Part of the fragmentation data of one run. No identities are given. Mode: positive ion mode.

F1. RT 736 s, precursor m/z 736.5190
productMz = { 134.978, 221.126, 277.181, 300.289, 304.264, 335.260, 361.203, 371.214, 409.227, 482.312, 623.425, 624.426, 625.447, 627.464, 628.455, 733.552 };
I = { 23, 23, 32, 27, 26, 23, 22, 22, 26, 41, 78, 33, 31, 100, 50, 24 };

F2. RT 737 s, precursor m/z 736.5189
productMz = { 184.074, 320.249, 482.314, 623.424, 627.452 };
I = { 36, 39, 100, 34, 44 };

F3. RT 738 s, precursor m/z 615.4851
productMz = { 105.071, 109.098, 119.083, 121.101, 123.115, 133.099, 135.115, 145.102, 147.114, 149.130, 161.130, 163.145, 173.130, 175.149, 185.127, 187.147, 189.162, 191.176, 259.209, 261.221, 263.235, 333.243, 335.258, 337.274, 338.273, 541.460, 597.485, 598.490 };
I = { 29, 28, 43, 39, 38, 42, 45, 29, 25, 39, 33, 32, 37, 35, 27, 26, 29, 26, 32, 91, 43, 29, 71, 100, 51, 35, 63, 33 };

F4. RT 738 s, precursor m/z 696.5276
productMz = { 233.226, 245.227, 250.251, 262.252, 263.255, 272.257, 280.265, 516.477, 517.480, 518.489, 534.483, 696.534 };
I = { 3, 5, 7, 100, 18, 3, 11, 8, 3, 6, 4, 2 };

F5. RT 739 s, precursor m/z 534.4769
productMz = { 105.068, 107.085, 115.080, 119.085, 133.098, 191.181, 219.211, 245.224, 250.254, 251.255, 262.253, 263.254, 264.252, 280.262, 281.260, 282.280, 419.237, 517.475 };
I = { 5, 3, 3, 5, 3, 3, 3, 4, 10, 9, 100, 23, 3, 17, 3, 4, 2, 3 };

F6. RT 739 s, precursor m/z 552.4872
productMz = { 82.063, 91.057, 94.065, 105.071, 119.084, 121.099, 122.093, 123.037, 123.110, 133.098, 145.099, 149.095, 159.112, 173.131, 175.146, 184.115, 186.133, 209.132, 219.208, 250.255, 251.255, 262.252, 263.261, 272.258, 280.265, 281.268, 283.200, 550.617 };
I = { 6, 6, 6, 5, 6, 8, 5, 5, 7, 9, 12, 5, 6, 10, 25, 5, 5, 8, 6, 11, 8, 100, 18, 5, 20, 9, 5, 11 };

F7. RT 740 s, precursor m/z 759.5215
productMz = { 104.105, 105.070, 123.078, 123.117, 125.062, 133.102, 137.055, 139.111, 147.120, 161.136, 179.137, 184.072, 185.075, 187.150, 233.225, 245.223, 249.185, 261.221, 262.253, 263.245, 277.181, 278.176, 281.266, 335.267, 516.483, 534.485, 613.448, 756.525 };
I = { 5, 5, 5, 5, 6, 7, 11, 5, 6, 8, 5, 100, 6, 7, 5, 5, 5, 7, 39, 8, 30, 6, 5, 5, 9, 7, 8, 5 };

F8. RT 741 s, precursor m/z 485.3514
productMz = { 116.985, 181.085, 228.233, 255.240, 256.267, 283.259, 284.266, 313.054 };
I = { 20, 40, 100, 26, 32, 77, 32, 22 };

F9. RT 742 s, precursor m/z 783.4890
productMz = { 135.116, 184.072, 185.074, 505.277, 506.248, 519.290, 520.287, 654.469, 668.464 };
I = { 2, 100, 2, 12, 2, 10, 5, 3, 3 };

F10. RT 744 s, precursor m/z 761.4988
productMz = { 95.082, 119.088, 137.061, 149.129, 171.111, 173.131, 175.140, 184.072, 219.175, 262.203, 262.254, 263.255, 277.173, 278.189, 279.182, 280.270, 289.213, 321.239, 322.245, 335.263, 337.278, 353.283, 501.338, 507.423, 516.466, 534.491, 581.449, 599.466 };
I = { 7, 7, 8, 11, 6, 12, 5, 100, 6, 7, 27, 11, 5, 10, 6, 7, 6, 16, 6, 14, 6, 7, 5, 5, 11, 15, 6, 11 };

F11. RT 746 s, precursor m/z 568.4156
productMz = { 105.068, 119.084, 121.101, 131.084, 133.100, 143.086, 145.100, 147.115, 157.101, 159.115, 169.102, 171.116, 173.134, 175.146, 181.101, 183.116, 185.132, 186.138, 187.145, 195.117, 196.122, 197.132, 199.148, 209.133, 211.149, 213.163, 223.147, 338.261 };
I = { 51, 54, 39, 48, 67, 33, 100, 34, 66, 80, 36, 88, 37, 53, 30, 86, 50, 30, 28, 50, 29, 77, 35, 62, 52, 28, 37, 41 };

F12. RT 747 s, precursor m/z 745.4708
productMz = { 83.086, 121.101, 134.978, 184.071, 185.042, 244.226, 250.255, 262.255, 263.255, 264.253, 280.260, 325.335, 355.202, 356.187, 414.213, 415.219, 426.219, 491.261, 492.267, 495.286, 496.298, 516.481, 534.496, 550.520, 551.525, 608.405, 696.547, 743.411 };
I = { 8, 11, 8, 97, 8, 7, 9, 77, 33, 8, 10, 11, 22, 8, 12, 8, 9, 100, 23, 33, 19, 17, 8, 26, 18, 8, 7, 9 };

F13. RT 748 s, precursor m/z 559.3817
productMz = { 95.083, 109.097, 121.102, 123.119, 133.099, 135.113, 145.100, 159.114, 163.144, 189.166, 191.182, 199.146, 215.180, 223.088, 227.186, 233.190, 247.130, 248.139, 251.206, 303.156, 307.225, 311.233, 311.260, 312.267, 313.272, 469.399, 543.436, 544.435 };
I = { 16, 11, 15, 18, 12, 10, 21, 18, 10, 15, 10, 17, 25, 11, 12, 52, 100, 17, 11, 43, 15, 13, 36, 10, 17, 20, 24, 11 };

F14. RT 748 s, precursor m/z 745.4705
productMz = { 95.085, 107.077, 121.100, 127.037, 135.112, 137.058, 149.129, 184.074, 185.036, 233.197, 243.086, 262.248, 306.318, 307.223, 307.308, 308.229, 311.262, 324.323, 469.283, 470.290, 473.308, 491.262, 492.267, 493.267, 495.293, 496.299, 550.523, 551.535 };
I = { 4, 3, 3, 3, 3, 3, 5, 25, 3, 4, 5, 8, 4, 9, 3, 4, 4, 4, 3, 3, 3, 100, 23, 6, 54, 18, 15, 4 };

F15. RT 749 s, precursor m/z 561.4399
productMz = { 93.069, 107.085, 121.100, 123.114, 131.083, 133.101, 135.115, 137.132, 147.117, 159.119, 161.130, 173.130, 187.143, 191.178, 205.192, 215.181, 219.209, 233.190, 247.129, 303.157, 304.154, 307.225, 311.257, 313.271, 469.408, 543.442, 559.396, 561.445 };
I = { 12, 29, 30, 15, 16, 9, 38, 16, 14, 14, 9, 13, 13, 10, 14, 32, 15, 32, 36, 29, 11, 35, 56, 13, 10, 21, 100, 49 };

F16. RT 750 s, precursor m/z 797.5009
productMz = { 109.102, 184.072, 191.103, 243.085, 262.253, 291.218, 329.153, 363.169, 477.254, 517.275, 519.288, 519.339, 520.295, 521.308, 559.404, 668.464, 736.532, 737.547, 738.542, 795.387, 795.503 };
I = { 13, 100, 12, 20, 15, 9, 13, 10, 9, 9, 21, 11, 10, 9, 8, 9, 40, 18, 11, 10, 72 };

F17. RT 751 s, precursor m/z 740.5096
productMz = { 121.100, 134.977, 159.112, 184.075, 215.194, 223.093, 237.216, 251.143, 307.232, 311.260, 313.275, 342.288, 375.255, 389.232, 415.218, 427.219, 429.269, 627.459, 628.465, 629.473, 736.533, 737.465, 737.536, 738.430, 738.536 };
I = { 9, 6, 4, 10, 5, 3, 4, 4, 15, 13, 5, 6, 4, 4, 6, 4, 4, 41, 13, 10, 18, 10, 100, 5, 48 };

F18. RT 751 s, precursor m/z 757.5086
productMz = { 91.054, 95.082, 107.086, 109.101, 117.074, 121.099, 124.998, 133.098, 135.115, 137.058, 147.114, 173.135, 184.072, 187.145, 195.108, 195.140, 203.184, 231.172, 261.219, 277.177, 335.252, 336.265, 363.252, 531.399, 613.459, 628.485, 629.467, 632.524 };
I = { 6, 13, 5, 6, 5, 8, 7, 7, 6, 13, 6, 7, 100, 7, 5, 5, 6, 6, 11, 19, 14, 6, 12, 7, 8, 5, 7, 5 };

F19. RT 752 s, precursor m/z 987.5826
productMz = { 537.933, 681.338, 709.374 };
I = { 62, 100, 96 };

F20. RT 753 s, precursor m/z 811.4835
productMz = { 146.981, 184.072, 185.076, 186.074, 209.078, 235.138, 533.268, 534.279, 808.583, 811.494 };
I = { 2, 100, 10, 4, 2, 2, 7, 3, 4, 14 };

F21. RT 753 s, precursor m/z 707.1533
productMz = { 123.041, 149.130, 173.135, 184.072, 189.164, 223.061, 225.057, 285.007, 299.060, 300.058, 301.053, 302.064, 355.072, 356.068, 357.064, 360.016, 362.036, 373.102, 374.096, 495.271, 551.325, 575.497, 595.469, 596.476, 597.476, 607.398, 663.464, 705.488 };
I = { 23, 21, 14, 100, 14, 40, 43, 23, 28, 22, 18, 18, 20, 49, 29, 15, 15, 15, 14, 51, 37, 17, 73, 33, 27, 19, 22, 16 };

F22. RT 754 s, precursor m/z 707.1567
productMz = { 167.055, 184.071, 223.063, 225.047, 227.042, 285.008, 286.012, 287.008, 299.063, 300.057, 301.056, 342.018, 343.016, 355.066, 356.072, 357.068, 358.066, 359.022, 360.027, 361.025, 371.101, 373.096, 431.089, 495.265, 551.334, 595.470, 596.481, 597.479 };
I = { 16, 61, 48, 31, 14, 16, 20, 20, 33, 21, 21, 12, 15, 65, 36, 100, 36, 26, 24, 49, 13, 18, 21, 24, 28, 27, 14, 18 };

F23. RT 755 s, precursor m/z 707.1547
productMz = { 149.044, 167.056, 184.072, 223.063, 224.061, 225.047, 227.043, 266.997, 285.009, 286.010, 287.006, 299.062, 300.062, 301.059, 355.069, 356.071, 357.069, 358.069, 359.029, 360.028, 361.026, 362.025, 373.093, 431.088, 495.266, 551.332, 595.472, 596.477 };
I = { 12, 19, 24, 55, 22, 42, 20, 10, 46, 31, 25, 60, 23, 40, 68, 60, 100, 35, 24, 22, 61, 19, 13, 21, 11, 11, 10, 10 };

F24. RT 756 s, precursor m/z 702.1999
productMz = { 167.055, 184.072, 223.063, 224.065, 225.045, 226.046, 266.997, 281.050, 285.010, 286.006, 287.006, 297.083, 299.060, 300.061, 301.057, 303.021, 341.020, 355.070, 356.070, 357.067, 359.028, 360.028, 361.027, 371.101, 372.101, 373.087, 429.091, 430.089 };
I = { 10, 8, 49, 10, 22, 4, 6, 11, 37, 7, 5, 8, 60, 12, 7, 6, 10, 100, 35, 19, 49, 15, 11, 20, 6, 6, 14, 7 };

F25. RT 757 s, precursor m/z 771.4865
productMz = { 109.100, 121.098, 123.117, 137.060, 173.130, 177.126, 179.139, 184.070, 185.039, 243.085, 249.188, 262.223, 277.179, 277.213, 309.246, 313.274, 335.254, 351.255, 493.278, 494.280, 495.274, 519.292, 520.293, 589.483, 590.481, 591.488, 613.455, 769.494 };
I = { 7, 5, 5, 4, 4, 4, 10, 15, 6, 5, 6, 5, 10, 6, 13, 17, 11, 6, 100, 23, 6, 86, 23, 7, 4, 3, 5, 8 };

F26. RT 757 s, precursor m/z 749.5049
productMz = { 133.095, 134.978, 137.058, 145.097, 147.114, 150.137, 151.112, 157.103, 173.134, 175.114, 175.144, 184.073, 217.198, 235.208, 249.143, 259.202, 261.218, 275.230, 309.243, 310.245, 335.256, 336.264, 361.274, 369.245, 435.271, 569.460, 587.469, 617.446 };
I = { 9, 11, 7, 13, 8, 7, 7, 9, 19, 10, 7, 29, 10, 9, 10, 10, 10, 8, 100, 8, 38, 16, 12, 12, 8, 12, 19, 9 };

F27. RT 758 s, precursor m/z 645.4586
productMz = { 91.052, 111.078, 137.057, 138.063, 147.117, 149.100, 159.112, 175.110, 177.089, 231.175, 232.186, 241.161, 267.112, 268.149, 277.181, 303.148, 305.115, 313.272, 315.197, 333.203, 334.195, 351.212, 389.230, 390.230 };
I = { 9, 8, 33, 13, 12, 11, 7, 17, 9, 9, 8, 20, 8, 8, 100, 9, 8, 30, 9, 63, 13, 10, 55, 10 };

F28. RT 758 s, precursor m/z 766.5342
productMz = { 109.101, 121.102, 123.115, 133.100, 135.113, 147.117, 149.131, 174.136, 175.149, 187.144, 199.147, 217.194, 233.185, 235.204, 259.214, 261.221, 262.226, 291.232, 309.243, 310.248, 313.271, 335.258, 336.258, 493.282, 519.288, 569.455, 570.453, 651.451 };
I = { 5, 5, 7, 7, 9, 7, 8, 4, 4, 4, 5, 14, 7, 8, 5, 20, 5, 5, 81, 11, 10, 100, 15, 13, 9, 16, 7, 6 };

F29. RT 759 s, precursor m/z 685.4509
productMz = { 109.102, 121.099, 225.038, 231.171, 263.240, 299.067, 337.267, 341.020, 349.158, 349.196, 350.200, 355.065, 359.029, 405.225, 574.496, 575.502, 576.501, 685.453 };
I = { 5, 11, 7, 4, 4, 6, 5, 5, 7, 46, 12, 11, 8, 19, 4, 10, 4, 100 };

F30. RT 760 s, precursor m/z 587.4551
productMz = { 95.084, 105.069, 107.084, 109.100, 121.101, 123.115, 133.100, 135.115, 145.099, 147.116, 149.131, 159.115, 161.131, 163.147, 173.132, 175.147, 187.148, 215.178, 217.192, 233.191, 261.221, 309.242, 311.258, 335.256, 337.272, 495.417, 569.456, 570.459 };
I = { 53, 38, 46, 67, 59, 44, 65, 72, 40, 54, 41, 41, 52, 39, 60, 55, 32, 37, 33, 32, 83, 100, 33, 84, 49, 35, 93, 40 };

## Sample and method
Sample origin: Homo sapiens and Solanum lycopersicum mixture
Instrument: maXis
Preparation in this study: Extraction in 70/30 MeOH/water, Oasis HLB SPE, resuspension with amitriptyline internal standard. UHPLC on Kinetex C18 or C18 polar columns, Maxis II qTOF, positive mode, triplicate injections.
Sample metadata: serum percent: 0; extract: 70/30 methanol/water, SPE Oasis HLB; material: mixture of human serum (NIST SRM 1950), human fecal extracts and tomato seedling extract
Data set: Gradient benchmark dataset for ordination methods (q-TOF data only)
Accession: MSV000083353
